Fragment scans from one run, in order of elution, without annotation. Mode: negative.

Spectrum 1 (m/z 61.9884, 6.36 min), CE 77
n;m/z;norm. int.
1;45.9935;66
2;61.9885;999

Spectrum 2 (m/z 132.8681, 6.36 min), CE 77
n;m/z;norm. int.
1;50.5674;19
2;132.8681;999

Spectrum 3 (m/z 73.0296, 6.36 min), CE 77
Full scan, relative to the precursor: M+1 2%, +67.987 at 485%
n;m/z;norm. int.
1;40.4559;44
2;73.0296;999

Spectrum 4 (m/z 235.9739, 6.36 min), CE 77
n;m/z;norm. int.
1;59.0139;999
2;69.0236;81
3;89.0767;64
4;154.0585;233
5;176.9633;79
6;177.9172;59

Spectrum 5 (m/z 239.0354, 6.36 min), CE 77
n;m/z;norm. int.
1;52.5058;77
2;59.5237;76
3;61.9884;999
4;94.3668;83
5;163.8338;76

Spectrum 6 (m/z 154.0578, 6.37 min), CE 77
n;m/z;norm. int.
1;47.9996;999
2;154.0581;51

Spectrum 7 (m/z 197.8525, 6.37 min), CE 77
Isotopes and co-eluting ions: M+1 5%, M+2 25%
n;m/z;norm. int.
1;45.9936;43
2;61.9885;999

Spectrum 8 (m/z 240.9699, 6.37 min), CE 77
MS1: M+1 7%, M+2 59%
n;m/z;norm. int.
1;52.9620;89
2;59.0140;999
3;108.9420;70
4;134.0330;80

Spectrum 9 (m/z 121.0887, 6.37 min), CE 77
n;m/z;norm. int.
1;50.0206;82
2;51.9105;76
3;121.0888;999

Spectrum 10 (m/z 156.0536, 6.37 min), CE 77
n;m/z;norm. int.
1;49.9954;999
2;57.9759;205
3;96.7627;118
4;110.5008;109

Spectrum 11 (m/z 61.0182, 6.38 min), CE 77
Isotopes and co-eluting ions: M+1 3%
n;m/z;norm. int.
1;61.0182;999

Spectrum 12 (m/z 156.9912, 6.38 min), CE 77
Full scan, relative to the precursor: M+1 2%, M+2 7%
n;m/z;norm. int.
1;59.0139;999
2;83.2200;56
3;84.1563;53
4;87.5558;54
5;99.0113;53
6;135.1651;54

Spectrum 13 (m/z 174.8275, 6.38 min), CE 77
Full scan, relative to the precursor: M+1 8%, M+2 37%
n;m/z;norm. int.
1;43.1449;36
2;59.0143;39
3;64.3130;35
4;74.8429;37
5;79.2941;39
6;174.8287;999

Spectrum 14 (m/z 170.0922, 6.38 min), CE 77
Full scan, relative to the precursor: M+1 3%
n;m/z;norm. int.
1;72.0093;349
2;119.1518;217
3;153.0651;999
4;170.0924;528

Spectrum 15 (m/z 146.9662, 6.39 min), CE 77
n;m/z;norm. int.
1;61.9885;999

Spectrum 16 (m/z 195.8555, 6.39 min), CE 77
n;m/z;norm. int.
1;61.9885;999

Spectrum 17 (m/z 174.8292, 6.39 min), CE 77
n;m/z;norm. int.
1;59.0141;32
2;71.8760;29
3;143.8952;29
4;174.8287;999

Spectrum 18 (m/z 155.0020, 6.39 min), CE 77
n;m/z;norm. int.
1;41.4877;864
2;43.5286;963
3;48.0958;999
4;74.5723;766
5;136.9521;768
6;143.0933;746
7;151.6642;872

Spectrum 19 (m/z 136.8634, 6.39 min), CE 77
n;m/z;norm. int.
1;80.0999;91
2;80.9504;78
3;94.9810;87
4;136.8631;999

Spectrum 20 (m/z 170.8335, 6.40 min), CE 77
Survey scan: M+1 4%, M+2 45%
n;m/z;norm. int.
1;46.0345;9
2;89.0245;18
3;129.0050;10
4;170.8336;999

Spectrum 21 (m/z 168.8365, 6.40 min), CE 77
n;m/z;norm. int.
1;52.0514;21
2;90.0382;21
3;152.1059;20
4;168.8365;999

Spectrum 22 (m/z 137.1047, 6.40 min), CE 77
n;m/z;norm. int.
1;80.0683;11
2;93.0466;16
3;93.0947;12
4;94.9811;23
5;113.1046;13
6;137.1048;999

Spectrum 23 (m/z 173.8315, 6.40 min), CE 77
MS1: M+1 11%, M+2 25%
n;m/z;norm. int.
1;40.8116;193
2;59.9048;230
3;61.9885;702
4;173.8320;999

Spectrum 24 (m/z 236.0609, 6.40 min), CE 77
n;m/z;norm. int.
1;59.0140;999
2;64.6798;66
3;76.2950;60
4;88.3683;65
5;116.4499;65
6;125.8847;60
7;154.0578;235
8;232.7167;73

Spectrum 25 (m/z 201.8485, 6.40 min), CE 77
n;m/z;norm. int.
1;59.0139;664
2;60.0173;99
3;61.9885;999
4;68.0970;51
5;158.0375;56

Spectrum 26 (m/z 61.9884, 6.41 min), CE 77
n;m/z;norm. int.
1;45.9935;63
2;61.9885;999

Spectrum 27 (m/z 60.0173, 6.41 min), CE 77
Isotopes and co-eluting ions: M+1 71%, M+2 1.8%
n;m/z;norm. int.
1;60.0173;999

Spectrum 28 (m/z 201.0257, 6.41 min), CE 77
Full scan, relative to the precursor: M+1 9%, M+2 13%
n;m/z;norm. int.
1;59.0140;999
2;61.9885;54
3;157.0365;61
4;201.0263;52

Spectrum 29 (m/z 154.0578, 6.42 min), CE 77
n;m/z;norm. int.
1;47.9995;999
2;154.0583;45

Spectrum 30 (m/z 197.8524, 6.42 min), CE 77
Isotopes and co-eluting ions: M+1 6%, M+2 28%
n;m/z;norm. int.
1;61.9885;999

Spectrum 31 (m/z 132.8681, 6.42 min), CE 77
n;m/z;norm. int.
1;48.8137;25
2;51.0316;25
3;83.7748;24
4;132.8683;999

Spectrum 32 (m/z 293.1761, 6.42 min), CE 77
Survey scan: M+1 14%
n;m/z;norm. int.
1;152.9498;74
2;220.1475;590
3;221.1547;999
4;236.1051;511

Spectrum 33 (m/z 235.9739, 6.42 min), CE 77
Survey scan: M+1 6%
n;m/z;norm. int.
1;59.0140;999
2;65.9889;72
3;154.0576;139
4;209.0481;56

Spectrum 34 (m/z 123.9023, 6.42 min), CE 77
n;m/z;norm. int.
1;41.5374;53
2;43.1559;63
3;43.1963;55
4;53.3403;56
5;55.3805;70
6;60.0786;70
7;68.8517;74
8;77.6766;69
9;79.8596;63
10;123.9022;999

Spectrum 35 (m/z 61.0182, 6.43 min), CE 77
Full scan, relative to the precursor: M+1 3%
n;m/z;norm. int.
1;61.0182;999

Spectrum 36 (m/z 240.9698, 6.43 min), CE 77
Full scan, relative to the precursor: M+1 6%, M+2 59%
n;m/z;norm. int.
1;59.0139;999
2;72.2553;96
3;84.2263;90
4;84.5784;101
5;140.7094;84
6;142.6974;82
7;170.3322;96
8;175.6022;83
9;199.8351;124

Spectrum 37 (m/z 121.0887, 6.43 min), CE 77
n;m/z;norm. int.
1;74.3339;49
2;121.0888;999

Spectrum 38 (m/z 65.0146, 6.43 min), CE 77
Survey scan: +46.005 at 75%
n;m/z;norm. int.
1;43.7547;61
2;65.0147;999

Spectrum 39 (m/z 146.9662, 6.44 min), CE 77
n;m/z;norm. int.
1;61.9885;999

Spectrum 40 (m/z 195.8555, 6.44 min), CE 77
n;m/z;norm. int.
1;45.9936;42
2;61.9885;999

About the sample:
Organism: Escherichia coli
Mass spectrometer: Thermo Orbitrap Exploris 240
Sample: strain: clinical isolate; dose: 4x MIC; time: 4 h; material: bacterial cell pellet
Study: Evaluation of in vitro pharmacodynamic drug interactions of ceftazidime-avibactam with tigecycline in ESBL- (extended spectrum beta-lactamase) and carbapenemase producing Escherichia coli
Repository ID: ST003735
